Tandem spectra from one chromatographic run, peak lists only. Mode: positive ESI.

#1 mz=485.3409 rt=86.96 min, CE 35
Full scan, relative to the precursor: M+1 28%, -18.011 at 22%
strong (>30%): 343.3084 359.3770 387.2939 457.4758 467.4622
medium (5-30%): 217.0974 231.0039 233.2389 243.1735 245.1908 255.1909 257.1859 259.2049 269.3068 273.2048 287.2365 301.2715 331.4089 341.2895 355.4307 357.3053 358.3597 369.2484 373.3712 386.3452 401.4416 429.4333 439.4716

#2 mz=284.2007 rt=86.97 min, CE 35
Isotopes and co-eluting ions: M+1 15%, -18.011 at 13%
strong (>30%): 156.0964 157.0270 256.1974
medium (5-30%): 130.0085 158.0177 168.0969 170.0535 172.1371 185.0622 186.0700 198.0441 199.0578 200.1152 242.2027 254.2612 266.1845
weak (<5%): 122.0610 161.0990 171.0894 174.0956 182.0665 184.0651 212.1066 213.0849 214.1038

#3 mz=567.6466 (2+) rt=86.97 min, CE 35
strong (>30%): 203.0136 398.3321 432.2795 533.7694 796.0579
medium (5-30%): 271.0506 330.4410 331.1132 364.4235 365.1577 399.0800 433.0756 499.4783 533.1294 728.1171 795.2061 797.0724
weak (<5%): 338.8179 363.7878 372.7516 407.1555 549.3449 729.1191

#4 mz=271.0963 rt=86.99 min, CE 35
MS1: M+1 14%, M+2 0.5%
strong (>30%): 202.9809 203.9816

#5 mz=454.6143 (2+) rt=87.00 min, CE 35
strong (>30%): 413.0251 420.0344 430.9585
medium (5-30%): 245.3698 311.1953 313.4717 353.0964 354.8262 360.3613 364.1523 367.0973 371.0909 408.4442 411.3510 414.0836 436.2694
weak (<5%): 180.9008 198.2200 244.2561 285.3542 295.1604 319.4060 337.1023 356.6171 386.7321 388.3367 440.5329 639.4809

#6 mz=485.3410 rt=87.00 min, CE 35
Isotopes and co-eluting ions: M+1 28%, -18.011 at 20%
strong (>30%): 343.3337 359.3675 373.3009 387.4177 401.4460 467.4611 468.4710
medium (5-30%): 205.1388 217.1281 229.1444 231.1398 233.1338 245.1068 257.1525 259.2216 271.1516 300.9373 317.3040 319.2552 331.3930 345.3682 357.2851 360.3802 368.3726 386.3553 388.4308 429.4456 430.4780

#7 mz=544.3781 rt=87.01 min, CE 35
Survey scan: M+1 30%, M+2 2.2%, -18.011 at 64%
strong (>30%): 526.4840
medium (5-30%): 357.3551 365.7695 398.2658 400.3116 409.0284 416.3809 434.4122 480.4403 488.5851 498.6802 499.4875 510.2714 525.5148
weak (<5%): 272.3301 296.3457 301.3279 317.3207 339.1263 351.0995 370.2692 372.8910 378.9728 388.3203 462.6583 467.1219 503.3047 508.6525

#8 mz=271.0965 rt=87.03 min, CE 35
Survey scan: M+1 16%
strong (>30%): 202.9661 203.9933

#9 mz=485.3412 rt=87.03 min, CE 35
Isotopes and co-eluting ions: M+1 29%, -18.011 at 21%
strong (>30%): 331.3616 341.2720 343.3370 344.3062 387.4446 388.3699 429.6861 457.4362 458.4582 467.4751 468.4965
medium (5-30%): 233.2039 244.2614 257.1384 259.1336 260.2533 271.1999 342.2458 357.3209 360.4464 368.2621 369.3697 373.2654 383.3535 385.3095 386.2327 401.3198 402.4617

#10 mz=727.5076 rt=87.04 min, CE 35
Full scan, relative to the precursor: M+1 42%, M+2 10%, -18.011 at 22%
strong (>30%): 599.4406 671.7892 709.6602
medium (5-30%): 343.3042 447.4097 459.4987 461.6561 469.5380 487.6564 501.4384 503.5305 512.8409 557.4241 559.3248 573.4720 581.5478 583.5866 585.4067 601.4766 615.5441 629.2332 643.4606 669.8768 671.1786 681.6198 697.7023 699.3362 708.9601

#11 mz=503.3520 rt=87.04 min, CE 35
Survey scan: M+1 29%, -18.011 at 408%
strong (>30%): 485.4481
medium (5-30%): 183.1910 231.0535 255.0750 299.2748 361.4476 375.4286 376.4243 397.4280 399.4232 403.6600 443.7861 447.2787 459.6539 475.5154
weak (<5%): 245.2242 271.3253 308.3308 349.3096 354.7187 356.9806 368.2970 371.2945 379.2061 389.2440 419.7886 461.0951 467.4367

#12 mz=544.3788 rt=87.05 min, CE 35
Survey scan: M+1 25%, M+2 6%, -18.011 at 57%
strong (>30%): 526.3234
medium (5-30%): 245.2204 333.3494 347.3322 362.4096 364.2941 374.2388 398.3083 402.3229 430.0871 434.3869 445.5391 463.1796 470.3643 498.5503 503.4172 508.5223 516.4594
weak (<5%): 271.3016 300.2333 341.7119 403.4258 417.3341 483.2712 488.5500 501.2289 509.5837 510.3268

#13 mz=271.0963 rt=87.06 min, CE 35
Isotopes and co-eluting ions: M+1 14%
strong (>30%): 202.9889
medium (5-30%): 204.0573

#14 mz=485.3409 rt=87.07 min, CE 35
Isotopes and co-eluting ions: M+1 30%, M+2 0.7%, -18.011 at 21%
strong (>30%): 343.3770 359.4173 387.4349 401.3460 457.4932 467.4301 468.4745
medium (5-30%): 179.1219 205.1803 219.2025 231.0996 243.2880 271.2449 289.2597 315.1490 331.3885 344.3907 355.3945 357.3943 358.3679 360.3065 369.3806 373.3347 374.4312 383.1474 388.3951 400.3422 443.3883

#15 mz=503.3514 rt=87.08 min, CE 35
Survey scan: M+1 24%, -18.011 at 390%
strong (>30%): 485.4798
medium (5-30%): 203.2238 219.0521 241.2646 257.2550 271.0240 331.1382 339.3867 358.3919 375.3044 377.3699 447.5225 457.4503 475.5688
weak (<5%): 193.0767 243.1411 261.2216 273.2518 299.3107 301.2122 341.1140 355.3425 391.3008 445.2337 449.3770 461.3882 464.4060 471.5380

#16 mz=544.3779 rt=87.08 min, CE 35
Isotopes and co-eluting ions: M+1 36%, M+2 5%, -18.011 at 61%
strong (>30%): 416.3757 526.5182
medium (5-30%): 256.1556 293.3431 323.2222 385.3802 409.4494 418.4447 430.2161 434.5340 491.2020 498.4161 503.3744 516.4953 525.4296 527.5439
weak (<5%): 195.2277 350.7455 361.3918 362.4208 370.1788 398.3535 401.3289 432.3467 467.9791 486.6743 488.6715 513.5487

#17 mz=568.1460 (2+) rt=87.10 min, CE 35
strong (>30%): 331.0163 399.0046 432.8056 533.8046 797.1003
medium (5-30%): 203.0618 271.0611 364.3577 365.0364 398.3229 499.8088 549.3238 727.9644 729.0833 796.1934
weak (<5%): 526.3893

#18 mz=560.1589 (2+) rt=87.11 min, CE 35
strong (>30%): 526.0844
medium (5-30%): 323.0765 357.0847 391.0916 417.3512 425.0923 491.9892 781.0996
weak (<5%): 433.7000 458.1689

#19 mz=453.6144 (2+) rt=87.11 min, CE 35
strong (>30%): 412.0760
medium (5-30%): 275.1252 317.3431 351.2531 355.1993 367.1085 369.2341 423.4777 429.9012 438.2474
weak (<5%): 187.0283 210.2393 226.6744 274.2183 281.3899 287.0602 295.2375 313.3604 324.3576 329.1417 337.4347 349.0873 385.3328 393.2258 395.2990 417.5428 435.2068 436.4354

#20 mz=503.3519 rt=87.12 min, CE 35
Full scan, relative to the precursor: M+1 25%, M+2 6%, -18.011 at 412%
strong (>30%): 485.4946
medium (5-30%): 357.3181 391.3609 429.5229 447.5052 459.3754 494.4782
weak (<5%): 193.1679 229.0072 247.2704 249.1322 271.2098 335.2096 373.3549 405.4765

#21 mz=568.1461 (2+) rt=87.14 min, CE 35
strong (>30%): 331.0499 365.0958 398.8856 432.4909 433.1929 533.5390 534.2353 797.0290
medium (5-30%): 203.0022 271.0816 364.3770 499.9429 549.4401 728.1974 729.0357 795.9277
weak (<5%): 371.2575 385.2358 419.5051 439.5303 453.3043 470.6819 526.2864 550.4545

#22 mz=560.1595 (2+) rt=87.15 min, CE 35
strong (>30%): 526.1163
medium (5-30%): 323.0839 357.2452 391.0118 417.3126 418.3928 425.0156 492.0298 541.5248
weak (<5%): 203.1275 271.0027 400.1878 433.4302 434.2747 458.1904 492.7310 781.1423

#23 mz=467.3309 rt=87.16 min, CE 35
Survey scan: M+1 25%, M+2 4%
strong (>30%): 368.2167 369.4258 383.3802 439.4015 449.5160
medium (5-30%): 181.1866 214.9915 217.1698 241.1965 243.2267 257.2796 267.1844 271.3259 283.3267 284.0513 285.2906 313.2523 315.2458 325.3892 339.3094 342.3729 351.3082 355.3783 381.1953 385.2949 411.4854 423.3177 425.4388

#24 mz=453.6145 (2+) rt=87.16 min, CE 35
strong (>30%): 412.1511 435.3024
medium (5-30%): 244.9971 308.8517 367.4024 369.3571 376.3101 410.3680 425.2596 429.5481 436.3192 443.8018
weak (<5%): 156.9707 255.0656 267.4148 271.1723 284.2791 355.3951 356.2536 366.3540 391.6384 393.3098 394.2239 398.1395 404.3943 418.4791 419.2547 421.0300

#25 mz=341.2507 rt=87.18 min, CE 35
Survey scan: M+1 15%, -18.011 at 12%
strong (>30%): 323.2726
medium (5-30%): 247.2860
weak (<5%): 121.0319 135.0930 299.2907

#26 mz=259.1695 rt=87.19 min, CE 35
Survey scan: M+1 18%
strong (>30%): 106.8877 147.0020 160.9570 173.9299
medium (5-30%): 76.9543 78.8875 82.8821 90.8917 92.9868 94.9191 104.9373 118.9794 120.8990 125.0089 128.9943 131.0338 133.0173 143.0258 144.9758 149.0121 153.0641 163.0036 173.2145 174.9958 189.1044 203.1434 217.0986 231.2173

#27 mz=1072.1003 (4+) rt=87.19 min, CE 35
strong (>30%): 909.3491 1235.0575
medium (5-30%): 409.3710 508.7106 729.1829 773.5177 796.5158 843.3800 844.3384 845.3046 852.9830 908.4969 1055.1646 1074.0266 1148.4835 1170.3323 1172.1010 1225.8401 1236.1050 1243.4691 1293.1732 1301.2395 1322.0330 1371.3406 1486.2002 1754.5701 1819.3036 1887.1173

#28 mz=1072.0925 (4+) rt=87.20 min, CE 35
strong (>30%): 909.3700 1235.0244 1293.2246
medium (5-30%): 409.3859 615.4688 778.3579 835.9792 843.2350 845.3829 846.2249 910.1072 1169.9751 1225.8079 1249.0210 1260.3347 1301.6313 1322.5487 1503.5177 1671.0071 1818.8690
weak (<5%): 779.1038 786.4685 853.0782 1030.6039 1235.8582 1575.7498 1784.2750 1819.9276

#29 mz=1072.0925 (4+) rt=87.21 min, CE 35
strong (>30%): 716.8002 783.5308 870.2598 899.6130 908.4188 909.5538 1013.3417 1028.1986 1053.0625 1212.1228 1234.9019 1235.5802 1239.0759 1259.4397 1260.3015 1278.4736 1287.0791 1292.7079 1556.5265 1632.7518 1816.4163
medium (5-30%): 409.4324 570.9347 669.1993 843.1443 1030.6949 1364.9103 1399.6461

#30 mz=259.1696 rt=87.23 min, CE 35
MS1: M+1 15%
strong (>30%): 106.8856 147.0613 161.0015 173.9999
medium (5-30%): 76.9486 78.9572 82.8684 90.9534 92.8684 94.8741 104.9745 117.0235 119.0027 121.0242 128.9791 133.0342 135.0528 142.9587 149.0552 153.0425 157.0274 163.0391 171.0420 175.0509 189.1120 203.1867 231.2287 241.1613

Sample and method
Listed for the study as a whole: Petroselinum crispum, blank sample
Mass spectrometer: LTQ-FT (Thermo Fisher Scientific)
Sample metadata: cultivar: Paramount; tissue: shoot; treatment: cultivation shelf grown, 34S labeled; organism: Petroselinum crispum
Study: LC-MS analysis of parsley
